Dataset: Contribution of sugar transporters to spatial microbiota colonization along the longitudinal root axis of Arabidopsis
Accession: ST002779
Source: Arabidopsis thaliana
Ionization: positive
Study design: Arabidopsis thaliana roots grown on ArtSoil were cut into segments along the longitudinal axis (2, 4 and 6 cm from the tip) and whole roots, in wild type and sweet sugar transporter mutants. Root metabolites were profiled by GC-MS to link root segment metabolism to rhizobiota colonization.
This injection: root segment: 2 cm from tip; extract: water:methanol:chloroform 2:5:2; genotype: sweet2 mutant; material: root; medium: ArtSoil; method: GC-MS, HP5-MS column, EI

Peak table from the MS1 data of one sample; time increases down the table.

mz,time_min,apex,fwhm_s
111.0,19.96,2.7e3,2
374.1,19.96,2.7e3,1
467.2,19.96,2.5e3,2
284.1,19.96,2.0e3,2
154.0,19.96,1.9e3,2
269.0,19.96,1.9e3,3
176.0,19.96,1.8e3,2
235.0,19.96,1.7e3,2
399.0,19.96,1.6e3,2
375.1,19.96,1.6e3,2
267.9,19.96,1.6e3,2
290.1,19.96,1.6e3,2
415.0,19.97,3.5e3,2
327.0,19.97,3.5e3,3
234.1,19.97,3.4e3,2
279.1,19.97,3.3e3,2
325.0,19.97,2.2e3,2
505.1,19.97,1.9e3,2
297.0,19.97,1.6e3,2
197.0,19.98,2.8e3,2
112.0,19.98,2.0e3,2
111.1,20.01,3.8e3,2
70.1,20.01,2.3e3,2
139.0,20.01,2.2e3,2
82.0,20.01,1.9e3,1
123.1,20.01,1.8e3,2
201.1,20.02,7.4e3,2
313.2,20.02,5.7e3,2
329.2,20.02,4.4e3,2
97.0,20.02,4.0e3,2
83.0,20.02,3.9e3,2
145.0,20.02,3.8e3,2
71.1,20.02,3.6e3,2
213.1,20.02,3.6e3,2
247.1,20.02,3.1e3,2
98.0,20.02,2.7e3,2
95.0,20.02,2.6e3,2
159.0,20.02,2.4e3,2
84.0,20.02,2.4e3,2
172.0,20.02,1.7e3,2
297.2,20.02,2.1e3,2
417.1,20.03,2.6e3,2
156.0,20.07,4.7e3,2
159.0,20.10,4.3e3,2
143.0,20.10,4.1e3,2
70.1,20.10,3.3e3,2
313.2,20.10,8.9e3,2
329.2,20.10,7.0e3,2
145.1,20.10,5.3e3,2
97.1,20.10,4.9e3,2
95.1,20.10,4.2e3,2
139.1,20.10,3.6e3,2
113.0,20.10,3.2e3,2
173.0,20.10,3.1e3,2
84.1,20.10,2.8e3,3
81.0,20.10,2.7e3,3
109.0,20.10,2.5e3,2
215.1,20.10,2.5e3,2
82.0,20.10,2.4e3,3
172.0,20.10,2.3e3,2
72.0,20.10,1.8e3,3
201.1,20.11,1.1e4,2
111.1,20.11,6.7e3,2
83.1,20.11,5.9e3,2
71.1,20.11,5.9e3,3
132.0,20.11,4.7e3,2
85.1,20.11,4.1e3,3
169.1,20.11,3.9e3,2
247.1,20.11,3.7e3,2
112.1,20.11,3.6e3,2
231.1,20.11,3.0e3,2
246.1,20.11,2.8e3,2
297.2,20.11,2.6e3,2
469.4,20.11,2.5e3,2
170.1,20.11,2.3e3,2
228.1,20.11,2.2e3,2
123.1,20.11,2.2e3,2
171.0,20.11,2.2e3,2
116.0,20.11,1.6e3,3
129.0,20.11,9.7e3,2
117.0,20.11,8.2e3,3
213.1,20.11,5.5e3,2
98.0,20.11,3.9e3,2
157.0,20.11,3.8e3,2
189.0,20.11,2.4e3,2
219.1,20.11,2.3e3,2
130.0,20.11,2.2e3,3
271.0,20.11,2.0e3,2
257.0,20.11,1.7e3,3
125.1,20.11,1.6e3,3
361.2,20.11,7.0e3,2
421.1,20.11,3.6e3,2
229.1,20.11,3.0e3,2
99.0,20.11,2.6e3,3
91.0,20.11,2.6e3,3
243.1,20.11,2.2e3,2
386.2,20.11,2.2e3,2
296.1,20.11,2.1e3,2
185.0,20.11,5.5e3,2
218.1,20.11,5.0e3,2
367.3,20.11,1.9e3,2
487.2,20.27,2.2e3,2
221.0,20.33,3.3e3,2
399.3,20.46,2.4e3,2
111.0,20.57,2.2e3,2
112.1,20.57,1.1e4,2
71.1,20.57,9.1e3,2
113.1,20.57,6.1e3,2
98.1,20.57,3.8e3,2
143.1,20.57,3.6e3,2
97.0,20.57,3.3e3,2
203.0,20.57,3.1e3,2
166.0,20.57,2.4e3,2
87.0,20.57,1.8e3,3
70.1,20.58,1.0e4,2
83.1,20.58,6.6e3,2
84.1,20.58,4.3e3,2
139.1,20.58,3.1e3,2
85.0,20.58,2.3e3,7
121.0,20.58,2.2e3,2
125.0,20.58,2.1e3,2
82.0,20.58,2.0e3,2
72.0,20.58,1.7e3,3
169.0,20.58,2.9e3,2
271.1,20.58,2.8e3,2
297.2,20.58,2.7e3,2
157.0,20.58,2.1e3,2
158.1,20.58,2.0e3,2
217.1,20.58,7.7e3,2
218.1,20.58,2.4e3,3
243.0,20.58,2.0e3,2
315.1,20.58,1.7e3,2
319.1,20.58,1.7e3,2
117.0,20.58,6.1e3,2
204.1,20.58,4.4e3,2
101.0,20.58,2.0e3,3
116.0,20.58,1.9e3,2
161.0,20.58,1.8e3,2
169.0,20.66,2.8e3,2
333.1,20.66,1.7e3,2
205.1,20.67,4.9e3,2
129.0,20.67,3.6e3,3
271.0,20.67,2.4e3,2
206.1,20.67,2.4e3,2
494.2,20.67,1.9e3,2
217.1,20.67,1.2e4,2
243.1,20.67,2.1e3,2
189.0,20.67,1.8e3,2
143.0,20.67,1.6e3,3
132.0,20.71,2.1e3,3
361.1,20.72,4.2e3,2
145.0,20.72,1.9e3,3
425.4,20.72,1.8e3,1
369.1,20.74,4.7e3,2
324.9,20.74,2.4e3,2
370.1,20.74,2.0e3,2
339.0,20.74,1.7e3,1
399.0,20.74,1.7e3,2
295.1,20.74,1.0e4,2
341.0,20.74,8.8e3,2
267.0,20.74,5.2e3,2
415.0,20.74,3.7e3,2
342.0,20.74,3.6e3,2
401.0,20.74,3.2e3,2
265.0,20.74,3.1e3,2
279.0,20.74,2.4e3,2
327.9,20.74,1.6e3,2
503.1,20.74,9.0e3,2
505.1,20.74,3.5e3,2
343.0,20.74,2.6e3,2
205.0,20.85,2.2e3,3
204.1,20.85,4.8e3,2
361.2,20.85,3.9e3,2
362.1,20.85,1.6e3,2
299.0,20.92,1.6e3,3
169.0,20.93,3.6e3,2
315.0,20.93,2.3e3,2
243.0,20.93,2.0e3,2
361.2,20.94,7.6e3,2
196.0,20.94,2.4e3,1
271.0,20.94,2.1e3,2
218.0,20.94,2.1e3,3
205.0,21.04,2.1e3,2
243.0,21.04,1.5e3,2
204.1,21.04,6.1e3,2
258.1,21.05,1.6e3,2
299.0,21.05,4.4e3,2
169.1,21.05,4.2e3,2
315.1,21.05,3.8e3,2
352.1,21.05,1.8e3,2
295.1,21.10,1.7e3,3
98.1,21.11,4.3e3,2
99.1,21.11,2.6e3,2
231.0,21.11,1.8e3,2
201.1,21.12,1.1e4,2
117.0,21.12,7.2e3,2
83.1,21.12,6.7e3,2
111.1,21.12,6.1e3,2
97.1,21.12,5.8e3,2
129.0,21.12,5.8e3,2
